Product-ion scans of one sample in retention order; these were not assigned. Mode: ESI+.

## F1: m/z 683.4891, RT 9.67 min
m/z (Th) & RelativeIntensity \\
124.0195 & 6 \\
151.0550 & 9 \\
163.0560 & 10 \\
165.0713 & 24 \\
177.0724 & 11 \\
191.0895 & 7 \\
203.0908 & 12 \\
205.1058 & 6 \\
273.1720 & 13 \\
283.1583 & 15 \\
301.1697 & 33 \\
302.1723 & 9 \\
333.1974 & 100 \\
334.2013 & 25 \\

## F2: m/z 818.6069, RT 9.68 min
m/z (Th) & RelativeIntensity \\
104.0808 & 10 \\
146.9609 & 26 \\
184.0547 & 100 \\
613.5555 & 14 \\
635.5391 & 31 \\
636.5403 & 12 \\
757.5161 & 7 \\
759.5319 & 95 \\
760.5375 & 48 \\
761.5419 & 14 \\
798.5942 & 15 \\
815.5692 & 9 \\
816.5992 & 43 \\
818.6080 & 79 \\

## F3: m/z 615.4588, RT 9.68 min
m/z (Th) & RelativeIntensity \\
84.9995 & 7 \\
147.0965 & 4 \\
177.1452 & 5 \\
195.1568 & 3 \\
297.1972 & 8 \\
298.1989 & 4 \\
357.1968 & 17 \\
359.2127 & 22 \\
360.2168 & 7 \\
612.4524 & 14 \\
612.5190 & 36 \\
613.4464 & 66 \\
613.5215 & 19 \\
615.4592 & 100 \\

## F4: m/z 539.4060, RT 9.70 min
m/z (Th) & RelativeIntensity \\
93.0421 & 4 \\
105.0437 & 4 \\
119.0615 & 5 \\
157.0827 & 6 \\
159.0973 & 5 \\
171.0981 & 4 \\
209.1159 & 4 \\
265.1821 & 5 \\
267.1978 & 4 \\
282.2688 & 13 \\
283.1554 & 24 \\
285.1720 & 11 \\
536.6063 & 6 \\
539.4053 & 100 \\

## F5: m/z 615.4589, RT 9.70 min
m/z (Th) & RelativeIntensity \\
85.0004 & 5 \\
297.1948 & 7 \\
356.1832 & 3 \\
357.1963 & 20 \\
358.1989 & 5 \\
359.2115 & 22 \\
360.2175 & 4 \\
361.2253 & 5 \\
555.4304 & 2 \\
612.4680 & 12 \\
612.5200 & 25 \\
613.4452 & 75 \\
613.5200 & 14 \\
615.4590 & 100 \\

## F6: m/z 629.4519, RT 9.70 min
m/z (Th) & RelativeIntensity \\
311.2130 & 9 \\
339.1838 & 66 \\
340.1880 & 17 \\
341.1978 & 9 \\
370.1996 & 10 \\
371.2108 & 29 \\
372.2144 & 9 \\
373.2262 & 33 \\
374.2290 & 8 \\
375.2051 & 7 \\
626.4433 & 30 \\
626.5358 & 36 \\
627.4581 & 100 \\
627.5311 & 19 \\

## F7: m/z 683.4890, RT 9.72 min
m/z (Th) & RelativeIntensity \\
151.0539 & 9 \\
163.0553 & 18 \\
165.0710 & 26 \\
177.0716 & 13 \\
191.0889 & 7 \\
203.0898 & 15 \\
205.1043 & 7 \\
273.1724 & 11 \\
283.1579 & 14 \\
301.1696 & 29 \\
302.1731 & 6 \\
322.3005 & 10 \\
333.1972 & 100 \\
334.2003 & 27 \\

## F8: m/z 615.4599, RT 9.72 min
m/z (Th) & RelativeIntensity \\
85.0000 & 5 \\
297.1967 & 5 \\
355.2171 & 2 \\
356.2195 & 2 \\
357.1961 & 10 \\
358.1994 & 3 \\
359.2120 & 21 \\
360.2166 & 6 \\
361.2260 & 6 \\
612.4648 & 26 \\
612.5180 & 24 \\
613.4472 & 53 \\
613.5214 & 14 \\
615.4593 & 100 \\

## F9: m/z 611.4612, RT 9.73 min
m/z (Th) & RelativeIntensity \\
297.1944 & 5 \\
325.2036 & 5 \\
355.1793 & 5 \\
355.2167 & 15 \\
357.1964 & 16 \\
357.2303 & 6 \\
359.2130 & 16 \\
581.4521 & 11 \\
582.4573 & 5 \\
608.4339 & 6 \\
608.4922 & 15 \\
609.4446 & 19 \\
609.5009 & 11 \\
611.4633 & 100 \\

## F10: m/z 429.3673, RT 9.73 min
m/z (Th) & RelativeIntensity \\
79.0249 & 6 \\
149.0752 & 7 \\
163.0923 & 10 \\
165.0720 & 100 \\
166.0747 & 20 \\
173.0780 & 7 \\
177.0717 & 13 \\
177.1084 & 6 \\
184.0528 & 7 \\
191.0858 & 9 \\
205.1070 & 8 \\
219.1213 & 8 \\
427.2972 & 9 \\
429.3721 & 15 \\

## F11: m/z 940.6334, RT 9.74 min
m/z (Th) & RelativeIntensity \\
104.0816 & 8 \\
132.0796 & 4 \\
314.0881 & 11 \\
500.4743 & 2 \\
518.4843 & 3 \\
544.3635 & 63 \\
545.3650 & 25 \\
546.3671 & 5 \\
562.3735 & 23 \\
563.3766 & 8 \\
564.3826 & 2 \\
937.5967 & 1 \\
937.6230 & 1 \\
940.6332 & 100 \\

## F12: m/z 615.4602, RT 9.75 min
m/z (Th) & RelativeIntensity \\
84.9996 & 6 \\
159.0977 & 3 \\
297.1964 & 7 \\
357.1976 & 10 \\
357.2303 & 3 \\
359.2123 & 32 \\
360.2168 & 8 \\
361.2257 & 8 \\
445.3248 & 3 \\
612.4628 & 21 \\
612.5181 & 31 \\
613.4449 & 40 \\
613.5204 & 15 \\
615.4597 & 100 \\

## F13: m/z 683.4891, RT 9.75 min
m/z (Th) & RelativeIntensity \\
151.0554 & 12 \\
163.0563 & 16 \\
165.0709 & 24 \\
177.0718 & 12 \\
203.0892 & 14 \\
273.1708 & 9 \\
283.1571 & 14 \\
301.1686 & 28 \\
333.1967 & 100 \\
334.2014 & 20 \\
625.4398 & 10 \\
680.5846 & 10 \\
681.4724 & 11 \\
681.5057 & 12 \\

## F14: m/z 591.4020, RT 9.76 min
m/z (Th) & RelativeIntensity \\
133.0784 & 6 \\
147.0964 & 4 \\
237.0632 & 4 \\
237.0949 & 7 \\
335.2469 & 5 \\
337.1674 & 100 \\
338.1704 & 19 \\
339.1841 & 96 \\
340.1874 & 8 \\
479.3309 & 7 \\
573.4150 & 5 \\
588.4679 & 12 \\
589.4491 & 17 \\
591.4033 & 21 \\

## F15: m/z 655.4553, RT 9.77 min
m/z (Th) & RelativeIntensity \\
295.1877 & 3 \\
339.1846 & 50 \\
340.1867 & 11 \\
341.1921 & 3 \\
397.1912 & 3 \\
399.2083 & 64 \\
400.2104 & 14 \\
401.2176 & 4 \\
532.5071 & 3 \\
595.4341 & 13 \\
596.4351 & 5 \\
597.4401 & 3 \\
653.4587 & 5 \\
655.4555 & 100 \\

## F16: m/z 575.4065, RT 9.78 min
m/z (Th) & RelativeIntensity \\
147.0961 & 2 \\
157.0809 & 2 \\
277.1690 & 4 \\
317.1626 & 3 \\
317.1984 & 5 \\
319.2144 & 2 \\
323.1888 & 100 \\
324.1917 & 22 \\
325.2030 & 7 \\
341.1995 & 3 \\
555.4030 & 3 \\
572.4371 & 9 \\
573.4115 & 27 \\
575.4072 & 45 \\

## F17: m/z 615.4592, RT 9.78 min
m/z (Th) & RelativeIntensity \\
84.9996 & 2 \\
121.0779 & 1 \\
297.1948 & 2 \\
357.1958 & 5 \\
358.1963 & 1 \\
359.2092 & 6 \\
360.2369 & 2 \\
361.2272 & 2 \\
555.4365 & 1 \\
612.4606 & 4 \\
612.5186 & 10 \\
613.4462 & 19 \\
613.5184 & 5 \\
615.4594 & 100 \\

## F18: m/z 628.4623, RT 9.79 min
m/z (Th) & RelativeIntensity \\
85.0003 & 2 \\
325.2061 & 1 \\
339.1865 & 2 \\
341.2008 & 2 \\
369.1981 & 3 \\
371.2112 & 100 \\
372.2144 & 20 \\
373.2253 & 11 \\
374.2300 & 2 \\
625.4438 & 9 \\
625.5221 & 6 \\
626.4492 & 4 \\
626.5317 & 11 \\
628.4613 & 7 \\

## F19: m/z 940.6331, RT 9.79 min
m/z (Th) & RelativeIntensity \\
104.0806 & 6 \\
132.0801 & 4 \\
314.0896 & 12 \\
339.1832 & 2 \\
518.4871 & 4 \\
544.3630 & 62 \\
545.3652 & 20 \\
546.3668 & 5 \\
562.3717 & 24 \\
563.3748 & 11 \\
564.3811 & 2 \\
665.2115 & 3 \\
938.6122 & 2 \\
940.6345 & 100 \\

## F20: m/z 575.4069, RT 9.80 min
m/z (Th) & RelativeIntensity \\
145.0810 & 10 \\
159.0966 & 8 \\
173.1126 & 11 \\
260.2240 & 10 \\
277.1676 & 7 \\
316.1917 & 9 \\
317.1654 & 7 \\
317.1985 & 22 \\
323.1883 & 70 \\
324.1915 & 11 \\
325.2029 & 19 \\
572.4336 & 47 \\
573.4420 & 100 \\
575.4113 & 59 \\

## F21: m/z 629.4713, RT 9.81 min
m/z (Th) & RelativeIntensity \\
85.0009 & 7 \\
311.2109 & 10 \\
341.2001 & 13 \\
342.2046 & 5 \\
371.2112 & 84 \\
372.2166 & 26 \\
373.2260 & 48 \\
374.2295 & 10 \\
428.3695 & 7 \\
626.4474 & 17 \\
626.5333 & 41 \\
627.4536 & 88 \\
627.5316 & 19 \\
629.4730 & 100 \\

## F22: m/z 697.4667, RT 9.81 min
m/z (Th) & RelativeIntensity \\
381.1974 & 51 \\
382.1985 & 15 \\
441.2205 & 63 \\
442.2257 & 14 \\
443.2299 & 5 \\
447.2810 & 6 \\
579.4349 & 16 \\
637.4458 & 25 \\
638.4477 & 11 \\
639.4611 & 24 \\
640.4625 & 13 \\
694.5416 & 14 \\
695.5461 & 8 \\
697.4661 & 100 \\

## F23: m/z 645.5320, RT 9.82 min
m/z (Th) & RelativeIntensity \\
262.2398 & 17 \\
264.2565 & 31 \\
280.2520 & 18 \\
341.2008 & 14 \\
387.2101 & 30 \\
500.4792 & 33 \\
501.4809 & 12 \\
502.4943 & 41 \\
503.4994 & 14 \\
518.4901 & 29 \\
520.5067 & 40 \\
521.5084 & 18 \\
642.4774 & 26 \\
643.4564 & 100 \\

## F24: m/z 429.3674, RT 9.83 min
m/z (Th) & RelativeIntensity \\
135.0558 & 4 \\
137.0390 & 4 \\
137.0754 & 7 \\
149.0745 & 9 \\
163.0927 & 11 \\
165.0717 & 100 \\
166.0751 & 10 \\
167.0504 & 4 \\
177.0719 & 14 \\
191.0890 & 17 \\
205.1063 & 18 \\
219.1201 & 5 \\
233.1395 & 5 \\
429.3686 & 14 \\

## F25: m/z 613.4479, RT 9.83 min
m/z (Th) & RelativeIntensity \\
85.0001 & 7 \\
159.0968 & 3 \\
247.1157 & 8 \\
297.1944 & 9 \\
325.2025 & 4 \\
355.1802 & 6 \\
355.2163 & 20 \\
356.2197 & 6 \\
357.1956 & 49 \\
358.2000 & 10 \\
359.2134 & 10 \\
361.2719 & 7 \\
610.4501 & 9 \\
611.4627 & 100 \\

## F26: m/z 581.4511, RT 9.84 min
m/z (Th) & RelativeIntensity \\
145.0791 & 8 \\
147.0957 & 10 \\
323.1885 & 26 \\
324.1892 & 7 \\
325.2054 & 81 \\
326.2061 & 20 \\
327.1870 & 11 \\
327.2201 & 27 \\
328.2235 & 6 \\
337.1686 & 53 \\
338.1707 & 13 \\
578.4241 & 28 \\
579.4357 & 81 \\
581.4509 & 100 \\

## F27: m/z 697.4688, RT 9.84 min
m/z (Th) & RelativeIntensity \\
135.0929 & 15 \\
165.0688 & 17 \\
439.2756 & 15 \\
441.2210 & 27 \\
469.3090 & 28 \\
579.4342 & 67 \\
630.5399 & 18 \\
637.4398 & 31 \\
638.4435 & 16 \\
639.4596 & 100 \\
640.4634 & 58 \\
694.5403 & 81 \\
695.5390 & 63 \\
697.4700 & 89 \\

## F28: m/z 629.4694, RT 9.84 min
m/z (Th) & RelativeIntensity \\
85.0004 & 11 \\
147.0945 & 7 \\
311.2142 & 7 \\
327.2203 & 43 \\
341.1991 & 15 \\
370.2018 & 8 \\
371.2120 & 58 \\
372.2164 & 12 \\
373.2271 & 35 \\
626.4482 & 32 \\
626.5358 & 62 \\
627.4575 & 99 \\
627.5351 & 29 \\
629.4720 & 100 \\

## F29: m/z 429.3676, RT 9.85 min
m/z (Th) & RelativeIntensity \\
135.0587 & 4 \\
137.0730 & 5 \\
149.0742 & 10 \\
163.0916 & 15 \\
165.0713 & 100 \\
166.0749 & 12 \\
175.0935 & 5 \\
177.0719 & 18 \\
187.0937 & 4 \\
191.0893 & 15 \\
205.1050 & 14 \\
219.1225 & 8 \\
233.1389 & 4 \\
429.3669 & 13 \\

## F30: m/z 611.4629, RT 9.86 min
m/z (Th) & RelativeIntensity \\
297.1950 & 6 \\
325.2026 & 5 \\
353.1971 & 5 \\
355.2169 & 24 \\
356.2203 & 7 \\
357.1970 & 18 \\
357.2288 & 9 \\
359.2183 & 6 \\
367.1801 & 10 \\
608.4338 & 5 \\
608.4869 & 5 \\
608.6698 & 5 \\
609.4421 & 25 \\
611.4625 & 100 \\

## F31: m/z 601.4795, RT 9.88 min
m/z (Th) & RelativeIntensity \\
327.2217 & 1 \\
341.1999 & 1 \\
342.2025 & 2 \\
343.2151 & 5 \\
344.2181 & 1 \\
345.2321 & 19 \\
346.2348 & 4 \\
347.2413 & 1 \\
555.4721 & 3 \\
556.4757 & 1 \\
583.4673 & 1 \\
598.4509 & 8 \\
599.4615 & 22 \\
601.4798 & 100 \\

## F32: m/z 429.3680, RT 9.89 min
m/z (Th) & RelativeIntensity \\
137.0741 & 7 \\
149.0748 & 13 \\
159.0970 & 5 \\
163.0920 & 17 \\
165.0712 & 100 \\
166.0741 & 16 \\
173.0776 & 5 \\
175.0933 & 8 \\
177.0724 & 18 \\
187.0936 & 5 \\
191.0892 & 20 \\
205.1059 & 18 \\
219.1241 & 12 \\
429.3678 & 15 \\

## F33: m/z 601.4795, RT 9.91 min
m/z (Th) & RelativeIntensity \\
341.1992 & 2 \\
342.2046 & 2 \\
343.2148 & 9 \\
344.2195 & 2 \\
345.2312 & 21 \\
346.2364 & 4 \\
347.2430 & 2 \\
555.4717 & 5 \\
556.4742 & 2 \\
581.4512 & 1 \\
583.4681 & 1 \\
598.4526 & 10 \\
599.4645 & 41 \\
601.4794 & 100 \\

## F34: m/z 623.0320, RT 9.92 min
m/z (Th) & RelativeIntensity \\
331.9449 & 7 \\
351.9518 & 6 \\
369.1963 & 22 \\
371.2109 & 6 \\
393.9636 & 13 \\
413.9722 & 9 \\
415.9658 & 10 \\
455.9817 & 13 \\
475.9905 & 16 \\
477.9868 & 30 \\
540.0041 & 78 \\
541.0055 & 8 \\
558.0159 & 24 \\
623.0312 & 100 \\

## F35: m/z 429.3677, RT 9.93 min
m/z (Th) & RelativeIntensity \\
135.0569 & 6 \\
149.0748 & 14 \\
163.0927 & 18 \\
165.0714 & 100 \\
166.0747 & 11 \\
173.0789 & 5 \\
175.0922 & 5 \\
177.0721 & 14 \\
191.0894 & 19 \\
201.1114 & 6 \\
205.1079 & 18 \\
219.1227 & 7 \\
233.1402 & 6 \\
429.3669 & 9 \\

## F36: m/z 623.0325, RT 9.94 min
m/z (Th) & RelativeIntensity \\
331.9450 & 8 \\
351.9514 & 7 \\
369.1958 & 26 \\
371.2131 & 10 \\
393.9644 & 18 \\
413.9701 & 12 \\
415.9671 & 10 \\
455.9842 & 14 \\
475.9905 & 18 \\
477.9857 & 32 \\
540.0027 & 86 \\
541.0062 & 10 \\
558.0153 & 27 \\
623.0314 & 100 \\

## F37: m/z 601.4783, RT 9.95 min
m/z (Th) & RelativeIntensity \\
145.0781 & 4 \\
147.0942 & 3 \\
327.2192 & 4 \\
341.2019 & 4 \\
342.2048 & 6 \\
343.2155 & 31 \\
344.2190 & 7 \\
345.2317 & 21 \\
346.2332 & 5 \\
347.2482 & 7 \\
555.4698 & 5 \\
598.4542 & 31 \\
599.4624 & 100 \\
601.4776 & 96 \\

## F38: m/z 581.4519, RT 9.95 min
m/z (Th) & RelativeIntensity \\
131.0616 & 4 \\
133.0792 & 5 \\
185.1144 & 4 \\
323.1902 & 21 \\
324.1903 & 6 \\
325.2052 & 51 \\
326.2057 & 9 \\
327.2194 & 18 \\
328.2222 & 5 \\
329.2359 & 5 \\
351.1840 & 9 \\
578.4252 & 5 \\
579.4376 & 100 \\
581.4528 & 91 \\

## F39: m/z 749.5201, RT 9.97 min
m/z (Th) & RelativeIntensity \\
184.0553 & 10 \\
185.0583 & 1 \\
239.2239 & 1 \\
313.2645 & 2 \\
493.2734 & 6 \\
494.2771 & 2 \\
497.3062 & 15 \\
498.3104 & 4 \\
499.3126 & 1 \\
581.4514 & 1 \\
746.5137 & 1 \\
746.6002 & 2 \\
747.5203 & 1 \\
749.5201 & 100 \\

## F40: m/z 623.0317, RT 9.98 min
m/z (Th) & RelativeIntensity \\
331.9462 & 7 \\
351.9521 & 9 \\
369.1970 & 7 \\
371.2118 & 8 \\
393.9646 & 19 \\
413.9699 & 10 \\
415.9673 & 11 \\
455.9829 & 16 \\
475.9901 & 21 \\
477.9865 & 31 \\
540.0049 & 89 \\
541.0071 & 12 \\
558.0164 & 24 \\
623.0315 & 100 \\

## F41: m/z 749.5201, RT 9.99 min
m/z (Th) & RelativeIntensity \\
184.0552 & 32 \\
185.0594 & 3 \\
313.2647 & 4 \\
325.2048 & 3 \\
361.2668 & 3 \\
493.2744 & 9 \\
494.2784 & 3 \\
497.3064 & 17 \\
498.3101 & 6 \\
579.4360 & 3 \\
581.4539 & 6 \\
746.5967 & 4 \\
747.5193 & 3 \\
749.5203 & 100 \\

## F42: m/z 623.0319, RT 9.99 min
m/z (Th) & RelativeIntensity \\
309.2067 & 6 \\
331.9451 & 8 \\
369.1951 & 6 \\
371.2119 & 12 \\
393.9644 & 17 \\
413.9717 & 9 \\
415.9656 & 10 \\
455.9833 & 15 \\
475.9916 & 16 \\
477.9849 & 27 \\
540.0035 & 82 \\
541.0093 & 8 \\
558.0148 & 24 \\
623.0322 & 100 \\

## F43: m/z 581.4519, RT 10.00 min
m/z (Th) & RelativeIntensity \\
121.0790 & 3 \\
147.0945 & 4 \\
159.0964 & 4 \\
323.1527 & 7 \\
323.1879 & 27 \\
324.1897 & 4 \\
325.2043 & 50 \\
326.2061 & 12 \\
327.2195 & 15 \\
328.2213 & 4 \\
329.2015 & 3 \\
578.4268 & 12 \\
579.4363 & 54 \\
581.4520 & 100 \\

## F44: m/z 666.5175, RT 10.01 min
m/z (Th) & RelativeIntensity \\
147.9922 & 5 \\
374.2966 & 13 \\
375.2999 & 3 \\
438.2968 & 31 \\
439.3007 & 8 \\
540.4695 & 2 \\
542.4888 & 4 \\
560.4994 & 3 \\
602.5114 & 28 \\
603.5150 & 11 \\
651.4885 & 2 \\
663.5014 & 4 \\
664.5224 & 2 \\
666.5112 & 100 \\

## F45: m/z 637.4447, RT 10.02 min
m/z (Th) & RelativeIntensity \\
321.1735 & 20 \\
322.1766 & 5 \\
381.1971 & 100 \\
382.2010 & 28 \\
383.2083 & 6 \\
385.2294 & 2 \\
577.4225 & 4 \\
578.4260 & 2 \\
579.4389 & 3 \\
581.4525 & 4 \\
634.4713 & 2 \\
635.4408 & 2 \\
635.5157 & 2 \\
637.4439 & 74 \\

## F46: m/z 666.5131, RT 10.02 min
m/z (Th) & RelativeIntensity \\
147.9922 & 5 \\
183.0839 & 3 \\
319.1808 & 3 \\
347.2142 & 6 \\
374.2958 & 17 \\
375.2991 & 4 \\
438.2956 & 35 \\
439.2993 & 11 \\
560.5009 & 4 \\
602.5136 & 30 \\
603.4631 & 5 \\
603.5148 & 16 \\
663.5212 & 3 \\
666.5113 & 100 \\

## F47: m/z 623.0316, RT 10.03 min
m/z (Th) & RelativeIntensity \\
309.2091 & 15 \\
367.1804 & 32 \\
368.1844 & 8 \\
369.1955 & 14 \\
371.2122 & 12 \\
393.9645 & 17 \\
413.9701 & 9 \\
415.9677 & 10 \\
455.9831 & 13 \\
475.9889 & 16 \\
477.9864 & 32 \\
540.0044 & 82 \\
558.0142 & 24 \\
623.0319 & 100 \\

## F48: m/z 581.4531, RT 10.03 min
m/z (Th) & RelativeIntensity \\
107.0596 & 3 \\
121.0791 & 3 \\
145.0806 & 4 \\
183.0975 & 3 \\
212.1837 & 3 \\
323.1883 & 28 \\
324.1910 & 8 \\
325.2043 & 48 \\
326.2069 & 10 \\
327.2197 & 27 \\
328.2229 & 4 \\
578.4223 & 6 \\
579.4365 & 53 \\
581.4522 & 100 \\

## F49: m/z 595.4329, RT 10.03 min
m/z (Th) & RelativeIntensity \\
258.2167 & 7 \\
280.2502 & 8 \\
281.2568 & 8 \\
325.2056 & 8 \\
337.1694 & 45 \\
338.1708 & 7 \\
339.1842 & 29 \\
340.1841 & 8 \\
341.1990 & 46 \\
342.1995 & 10 \\
343.2160 & 61 \\
592.4146 & 13 \\
593.4171 & 33 \\
595.4338 & 100 \\

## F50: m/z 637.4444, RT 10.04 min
m/z (Th) & RelativeIntensity \\
321.1734 & 22 \\
322.1777 & 5 \\
381.1971 & 100 \\
382.2004 & 28 \\
383.2047 & 4 \\
577.4208 & 2 \\
578.4250 & 1 \\
637.4446 & 58 \\

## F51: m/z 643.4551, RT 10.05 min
m/z (Th) & RelativeIntensity \\
264.2558 & 1 \\
280.2504 & 1 \\
352.3128 & 1 \\
385.2267 & 1 \\
387.2074 & 3 \\
388.2125 & 1 \\
502.4980 & 2 \\
518.4919 & 1 \\
520.5055 & 2 \\
535.3210 & 1 \\
581.4550 & 1 \\
640.4595 & 2 \\
641.4742 & 5 \\
643.4548 & 100 \\

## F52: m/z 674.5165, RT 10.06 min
m/z (Th) & RelativeIntensity \\
355.2197 & 3 \\
358.2988 & 16 \\
359.3048 & 4 \\
422.3019 & 40 \\
423.3045 & 12 \\
424.2971 & 3 \\
610.5176 & 36 \\
611.4672 & 8 \\
611.5190 & 16 \\
612.4963 & 9 \\
613.4965 & 6 \\
671.4863 & 11 \\
672.4867 & 6 \\
674.5154 & 100 \\

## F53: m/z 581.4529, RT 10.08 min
m/z (Th) & RelativeIntensity \\
107.0600 & 3 \\
109.0752 & 3 \\
121.0774 & 3 \\
133.0778 & 3 \\
159.0969 & 3 \\
267.1983 & 4 \\
323.1879 & 10 \\
325.2042 & 100 \\
326.2087 & 25 \\
327.2197 & 19 \\
328.2266 & 2 \\
578.4308 & 4 \\
579.4385 & 23 \\
581.4530 & 95 \\

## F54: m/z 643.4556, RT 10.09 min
m/z (Th) & RelativeIntensity \\
262.2419 & 4 \\
264.2558 & 12 \\
280.2509 & 5 \\
385.2275 & 12 \\
387.2073 & 28 \\
388.2145 & 6 \\
500.4820 & 5 \\
502.4943 & 17 \\
520.5060 & 13 \\
521.5105 & 5 \\
581.4531 & 5 \\
640.4644 & 5 \\
641.4752 & 33 \\
643.4551 & 100 \\

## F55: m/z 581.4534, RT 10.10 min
m/z (Th) & RelativeIntensity \\
105.0441 & 4 \\
119.0612 & 5 \\
145.0784 & 4 \\
159.0963 & 5 \\
323.1889 & 30 \\
324.1925 & 8 \\
325.2045 & 95 \\
326.2084 & 25 \\
327.2197 & 22 \\
328.2230 & 5 \\
353.2036 & 5 \\
578.4441 & 25 \\
579.4384 & 48 \\
581.4527 & 100 \\

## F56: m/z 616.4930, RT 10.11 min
m/z (Th) & RelativeIntensity \\
119.0623 & 23 \\
157.0809 & 28 \\
159.0968 & 26 \\
213.1108 & 32 \\
269.1777 & 29 \\
297.1765 & 28 \\
315.1855 & 63 \\
359.2130 & 47 \\
477.9865 & 26 \\
540.0016 & 48 \\
555.4382 & 27 \\
559.4108 & 31 \\
613.4700 & 100 \\
614.4785 & 67 \\

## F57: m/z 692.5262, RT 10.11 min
m/z (Th) & RelativeIntensity \\
367.1814 & 3 \\
374.2974 & 12 \\
375.2989 & 3 \\
434.2605 & 2 \\
438.2960 & 30 \\
439.3009 & 10 \\
559.4088 & 2 \\
626.5119 & 2 \\
628.5277 & 24 \\
629.5342 & 12 \\
630.5353 & 3 \\
689.4963 & 5 \\
690.5092 & 6 \\
692.5262 & 100 \\

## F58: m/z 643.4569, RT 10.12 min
m/z (Th) & RelativeIntensity \\
313.1691 & 7 \\
341.2350 & 9 \\
357.2322 & 29 \\
358.2380 & 8 \\
385.2284 & 45 \\
386.2312 & 11 \\
387.2061 & 9 \\
502.4946 & 9 \\
520.5063 & 13 \\
581.4540 & 17 \\
582.4605 & 7 \\
640.4641 & 8 \\
641.4756 & 100 \\
643.4596 & 43 \\

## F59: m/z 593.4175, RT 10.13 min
m/z (Th) & RelativeIntensity \\
119.0608 & 1 \\
163.0556 & 1 \\
280.2508 & 1 \\
337.1685 & 100 \\
338.1722 & 23 \\
339.1809 & 6 \\
340.1880 & 1 \\
341.2009 & 5 \\
355.1785 & 1 \\
590.4482 & 1 \\
590.4781 & 2 \\
591.4377 & 1 \\
591.4757 & 2 \\
593.4166 & 14 \\

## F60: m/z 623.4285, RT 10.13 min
m/z (Th) & RelativeIntensity \\
331.9455 & 1 \\
367.1805 & 100 \\
368.1839 & 23 \\
369.1914 & 5 \\
393.9650 & 3 \\
413.9717 & 2 \\
415.9669 & 2 \\
455.9843 & 3 \\
475.9893 & 3 \\
477.9865 & 6 \\
540.0046 & 17 \\
541.0031 & 2 \\
558.0140 & 6 \\
623.4305 & 3 \\

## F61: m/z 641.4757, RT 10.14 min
m/z (Th) & RelativeIntensity \\
357.2320 & 27 \\
381.1952 & 16 \\
382.2015 & 26 \\
383.2079 & 14 \\
385.2286 & 45 \\
386.2319 & 13 \\
581.4525 & 33 \\
582.4552 & 15 \\
583.4650 & 9 \\
638.4515 & 13 \\
638.5332 & 23 \\
639.4583 & 36 \\
639.5377 & 12 \\
641.4754 & 100 \\

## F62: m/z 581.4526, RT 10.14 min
m/z (Th) & RelativeIntensity \\
159.0970 & 6 \\
211.1301 & 5 \\
267.1987 & 5 \\
295.1805 & 5 \\
323.1884 & 19 \\
324.1939 & 8 \\
325.2050 & 46 \\
326.2077 & 12 \\
326.2346 & 7 \\
327.2195 & 16 \\
353.1998 & 4 \\
578.4460 & 100 \\
579.4406 & 92 \\
581.4515 & 87 \\

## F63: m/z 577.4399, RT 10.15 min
m/z (Th) & RelativeIntensity \\
133.0768 & 1 \\
145.0805 & 1 \\
295.1767 & 10 \\
296.1809 & 2 \\
321.1736 & 1 \\
323.1891 & 13 \\
324.1911 & 2 \\
325.2049 & 8 \\
326.2378 & 1 \\
535.3959 & 2 \\
574.4559 & 2 \\
575.4063 & 3 \\
575.4603 & 3 \\
577.4417 & 100 \\

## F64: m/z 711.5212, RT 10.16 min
m/z (Th) & RelativeIntensity \\
151.0541 & 7 \\
163.0555 & 11 \\
165.0710 & 20 \\
177.0721 & 9 \\
191.0885 & 7 \\
203.0900 & 11 \\
273.1731 & 12 \\
283.1577 & 13 \\
301.1691 & 30 \\
302.1738 & 6 \\
333.1972 & 100 \\
334.2002 & 25 \\
379.3112 & 6 \\
708.5231 & 9 \\

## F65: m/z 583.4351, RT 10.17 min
m/z (Th) & RelativeIntensity \\
107.0598 & 2 \\
307.1944 & 5 \\
323.1913 & 3 \\
324.1895 & 3 \\
325.2039 & 57 \\
326.2077 & 11 \\
327.2194 & 21 \\
328.2234 & 6 \\
329.1998 & 4 \\
329.2342 & 4 \\
353.1974 & 4 \\
580.4404 & 19 \\
581.4513 & 80 \\
583.4358 & 100 \\

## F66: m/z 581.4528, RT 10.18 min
m/z (Th) & RelativeIntensity \\
119.0615 & 3 \\
133.0781 & 3 \\
145.0800 & 3 \\
211.1330 & 3 \\
307.1933 & 6 \\
323.1884 & 10 \\
324.1910 & 4 \\
325.2041 & 100 \\
326.2076 & 20 \\
327.2191 & 17 \\
328.2211 & 3 \\
578.4436 & 6 \\
579.4377 & 36 \\
581.4528 & 73 \\

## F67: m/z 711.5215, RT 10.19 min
m/z (Th) & RelativeIntensity \\
163.0553 & 11 \\
165.0710 & 19 \\
177.0722 & 9 \\
191.0887 & 5 \\
203.0904 & 10 \\
273.1734 & 9 \\
283.1580 & 10 \\
301.1696 & 27 \\
302.1730 & 7 \\
333.1974 & 100 \\
334.2004 & 21 \\
352.3126 & 7 \\
379.3149 & 5 \\
416.3157 & 7 \\

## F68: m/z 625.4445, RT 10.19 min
m/z (Th) & RelativeIntensity \\
85.0005 & 3 \\
339.1850 & 3 \\
367.1798 & 9 \\
369.1963 & 71 \\
370.1998 & 17 \\
371.2076 & 4 \\
393.9639 & 3 \\
477.9866 & 4 \\
540.0042 & 12 \\
558.0172 & 5 \\
622.0287 & 100 \\
623.0325 & 25 \\
623.4657 & 6 \\
625.4443 & 17 \\

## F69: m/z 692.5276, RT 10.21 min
m/z (Th) & RelativeIntensity \\
374.2965 & 16 \\
375.2993 & 4 \\
376.3101 & 3 \\
438.2966 & 33 \\
439.3008 & 10 \\
440.2993 & 4 \\
557.4855 & 2 \\
558.4841 & 3 \\
628.5276 & 28 \\
629.5322 & 12 \\
630.5295 & 3 \\
689.5346 & 12 \\
690.5322 & 6 \\
692.5270 & 100 \\

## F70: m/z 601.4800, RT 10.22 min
m/z (Th) & RelativeIntensity \\
219.0469 & 16 \\
342.2036 & 5 \\
343.2156 & 46 \\
344.2185 & 9 \\
345.2321 & 37 \\
346.2362 & 11 \\
347.2455 & 5 \\
539.4432 & 12 \\
540.4429 & 6 \\
581.4146 & 17 \\
582.4215 & 8 \\
598.4525 & 24 \\
599.4630 & 97 \\
601.4788 & 100 \\

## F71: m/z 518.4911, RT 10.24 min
m/z (Th) & RelativeIntensity \\
81.0406 & 1 \\
94.0380 & 3 \\
119.0612 & 1 \\
121.0767 & 2 \\
133.0780 & 2 \\
250.2400 & 9 \\
251.2412 & 2 \\
256.2497 & 3 \\
262.2403 & 100 \\
263.2431 & 19 \\
264.2471 & 2 \\
280.2521 & 17 \\
281.2543 & 4 \\
518.4907 & 2 \\

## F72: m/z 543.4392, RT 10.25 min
m/z (Th) & RelativeIntensity \\
149.0744 & 15 \\
165.0712 & 100 \\
166.0740 & 9 \\
175.0940 & 7 \\
177.0723 & 11 \\
189.1096 & 8 \\
191.0889 & 13 \\
203.0902 & 19 \\
205.1056 & 17 \\
217.1059 & 11 \\
231.1231 & 16 \\
259.1573 & 9 \\
287.1902 & 21 \\
541.4231 & 22 \\

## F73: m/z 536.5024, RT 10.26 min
m/z (Th) & RelativeIntensity \\
94.0383 & 3 \\
119.0620 & 1 \\
121.0772 & 2 \\
133.0771 & 2 \\
245.2128 & 2 \\
250.2400 & 9 \\
251.2431 & 1 \\
256.2506 & 4 \\
262.2404 & 100 \\
263.2437 & 22 \\
264.2477 & 2 \\
280.2516 & 19 \\
281.2551 & 4 \\
518.4888 & 3 \\

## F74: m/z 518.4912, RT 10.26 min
m/z (Th) & RelativeIntensity \\
95.0598 & 2 \\
119.0621 & 2 \\
121.0765 & 2 \\
245.2135 & 2 \\
250.2401 & 7 \\
256.2519 & 4 \\
261.1729 & 3 \\
262.2401 & 100 \\
263.2441 & 21 \\
264.2473 & 2 \\
280.2519 & 17 \\
281.2533 & 4 \\
500.4797 & 2 \\
515.3505 & 3 \\

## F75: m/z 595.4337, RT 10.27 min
m/z (Th) & RelativeIntensity \\
310.2141 & 1 \\
337.1696 & 1 \\
337.2010 & 1 \\
339.1851 & 7 \\
340.1874 & 2 \\
341.2006 & 4 \\
343.2143 & 1 \\
357.1953 & 1 \\
593.4182 & 1 \\
593.4547 & 1 \\
595.4327 & 100 \\

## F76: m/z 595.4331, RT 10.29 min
m/z (Th) & RelativeIntensity \\
339.1841 & 6 \\
340.1900 & 1 \\
341.1994 & 2 \\
593.4189 & 1 \\
593.4518 & 1 \\
595.4326 & 100 \\

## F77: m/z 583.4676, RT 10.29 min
m/z (Th) & RelativeIntensity \\
151.0900 & 3 \\
171.0970 & 3 \\
323.1895 & 4 \\
324.1919 & 3 \\
325.2046 & 28 \\
326.2069 & 5 \\
327.2197 & 21 \\
328.2255 & 6 \\
329.2018 & 5 \\
329.2361 & 6 \\
525.4302 & 4 \\
580.4390 & 21 \\
581.4518 & 66 \\
583.4680 & 100 \\

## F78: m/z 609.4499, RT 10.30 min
m/z (Th) & RelativeIntensity \\
119.0630 & 5 \\
259.1534 & 6 \\
323.1885 & 9 \\
325.1995 & 5 \\
351.1841 & 24 \\
352.1879 & 6 \\
353.2010 & 83 \\
354.2052 & 20 \\
355.2148 & 100 \\
356.2218 & 16 \\
357.2292 & 10 \\
606.4685 & 5 \\
607.4328 & 62 \\
609.4551 & 92 \\

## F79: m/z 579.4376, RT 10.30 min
m/z (Th) & RelativeIntensity \\
119.0594 & 3 \\
145.0800 & 3 \\
159.0978 & 3 \\
199.1312 & 3 \\
283.1945 & 6 \\
321.1729 & 13 \\
323.1878 & 43 \\
324.1930 & 9 \\
325.2047 & 24 \\
326.2075 & 4 \\
327.2171 & 14 \\
576.4145 & 3 \\
577.4229 & 25 \\
579.4375 & 100 \\

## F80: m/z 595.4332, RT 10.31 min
m/z (Th) & RelativeIntensity \\
337.1683 & 1 \\
339.1847 & 7 \\
340.1885 & 2 \\
341.1992 & 3 \\
342.2048 & 1 \\
343.2159 & 1 \\
537.4254 & 1 \\
593.4214 & 1 \\
593.4553 & 1 \\
595.4325 & 100 \\

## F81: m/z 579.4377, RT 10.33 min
m/z (Th) & RelativeIntensity \\
133.0782 & 2 \\
159.0971 & 2 \\
173.1148 & 2 \\
321.1727 & 8 \\
323.1883 & 61 \\
324.1924 & 14 \\
325.2032 & 19 \\
326.2102 & 5 \\
327.1875 & 2 \\
327.2209 & 10 \\
576.4319 & 3 \\
576.4756 & 4 \\
577.4207 & 39 \\
579.4376 & 100 \\

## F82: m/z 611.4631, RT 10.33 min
m/z (Th) & RelativeIntensity \\
292.2507 & 5 \\
323.1897 & 4 \\
353.1989 & 34 \\
354.2037 & 10 \\
355.2171 & 78 \\
356.2202 & 23 \\
357.2348 & 21 \\
359.2143 & 5 \\
608.4365 & 35 \\
608.6669 & 8 \\
609.3449 & 4 \\
609.4464 & 84 \\
609.6729 & 6 \\
611.4649 & 100 \\

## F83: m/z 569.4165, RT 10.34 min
m/z (Th) & RelativeIntensity \\
95.0594 & 2 \\
147.0957 & 2 \\
157.0824 & 2 \\
161.1132 & 1 \\
284.2821 & 2 \\
311.1865 & 3 \\
313.1674 & 22 \\
314.1712 & 5 \\
315.1850 & 4 \\
534.5214 & 2 \\
552.5367 & 2 \\
553.5349 & 1 \\
567.4363 & 9 \\
569.4162 & 100 \\

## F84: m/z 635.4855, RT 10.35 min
m/z (Th) & RelativeIntensity \\
85.0001 & 1 \\
353.2212 & 7 \\
354.2294 & 2 \\
367.1799 & 2 \\
377.2575 & 2 \\
378.2344 & 1 \\
380.2169 & 1 \\
381.1951 & 2 \\
383.2114 & 2 \\
570.4839 & 2 \\
593.4373 & 2 \\
632.4882 & 2 \\
633.5005 & 6 \\
635.4869 & 100 \\

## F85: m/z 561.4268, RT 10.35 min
m/z (Th) & RelativeIntensity \\
121.0771 & 6 \\
133.0776 & 5 \\
135.0934 & 4 \\
145.0791 & 6 \\
147.0960 & 7 \\
159.0971 & 5 \\
275.1874 & 4 \\
303.2191 & 7 \\
309.2096 & 8 \\
558.4610 & 4 \\
558.5176 & 4 \\
559.4103 & 38 \\
559.4682 & 21 \\
561.4265 & 100 \\

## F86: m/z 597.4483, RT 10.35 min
m/z (Th) & RelativeIntensity \\
309.2083 & 50 \\
310.2126 & 11 \\
339.1833 & 11 \\
341.2004 & 51 \\
342.2031 & 12 \\
343.2148 & 20 \\
345.2312 & 5 \\
369.2299 & 6 \\
537.4272 & 8 \\
538.4273 & 4 \\
539.4406 & 5 \\
594.4200 & 6 \\
595.4328 & 93 \\
597.4495 & 100 \\

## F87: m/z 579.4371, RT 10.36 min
m/z (Th) & RelativeIntensity \\
145.0799 & 7 \\
147.0945 & 6 \\
321.1709 & 5 \\
323.1886 & 50 \\
324.1924 & 8 \\
325.2036 & 50 \\
326.2086 & 7 \\
327.2203 & 23 \\
542.5300 & 5 \\
576.4310 & 12 \\
576.4922 & 9 \\
577.4229 & 37 \\
577.4886 & 7 \\
579.4383 & 100 \\

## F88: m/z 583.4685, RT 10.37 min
m/z (Th) & RelativeIntensity \\
109.0757 & 1 \\
187.1300 & 1 \\
323.1884 & 2 \\
324.1917 & 3 \\
325.2050 & 16 \\
326.2045 & 2 \\
327.2188 & 19 \\
328.2231 & 3 \\
329.1990 & 1 \\
329.2357 & 17 \\
330.2383 & 4 \\
580.4400 & 8 \\
581.4517 & 41 \\
583.4678 & 100 \\

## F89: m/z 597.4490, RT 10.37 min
m/z (Th) & RelativeIntensity \\
309.2084 & 40 \\
310.2116 & 11 \\
337.1699 & 7 \\
338.1717 & 7 \\
339.1828 & 10 \\
341.1995 & 32 \\
341.2355 & 6 \\
342.2028 & 11 \\
343.2162 & 28 \\
344.2232 & 5 \\
345.2287 & 6 \\
594.4230 & 16 \\
595.4346 & 100 \\
597.4484 & 73 \\

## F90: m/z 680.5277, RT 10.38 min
m/z (Th) & RelativeIntensity \\
165.0681 & 5 \\
265.2014 & 4 \\
327.2218 & 5 \\
374.2971 & 14 \\
425.2629 & 4 \\
438.2964 & 28 \\
439.3029 & 8 \\
611.4525 & 9 \\
612.4575 & 4 \\
616.5303 & 28 \\
617.5320 & 9 \\
677.5253 & 26 \\
678.5298 & 11 \\
680.5250 & 100 \\

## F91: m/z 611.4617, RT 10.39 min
m/z (Th) & RelativeIntensity \\
147.0949 & 3 \\
327.2225 & 5 \\
353.1987 & 22 \\
354.2017 & 5 \\
355.2161 & 39 \\
356.2179 & 10 \\
357.2307 & 18 \\
358.2310 & 3 \\
359.2168 & 4 \\
608.4351 & 20 \\
608.6647 & 6 \\
609.3469 & 3 \\
609.4484 & 74 \\
611.4605 & 100 \\

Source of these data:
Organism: Sarcophyton glaucum
MS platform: maXis
Material: soft coral tissue, dried
Method: C18 reverse phase, ESI positive, maXis
Extract: dichloromethane-methanol (1:1)
Latitude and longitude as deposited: 7.18 N, 134.36 E
Genotype: clade F
Dataset: Sarcophyton coral samples from Palau
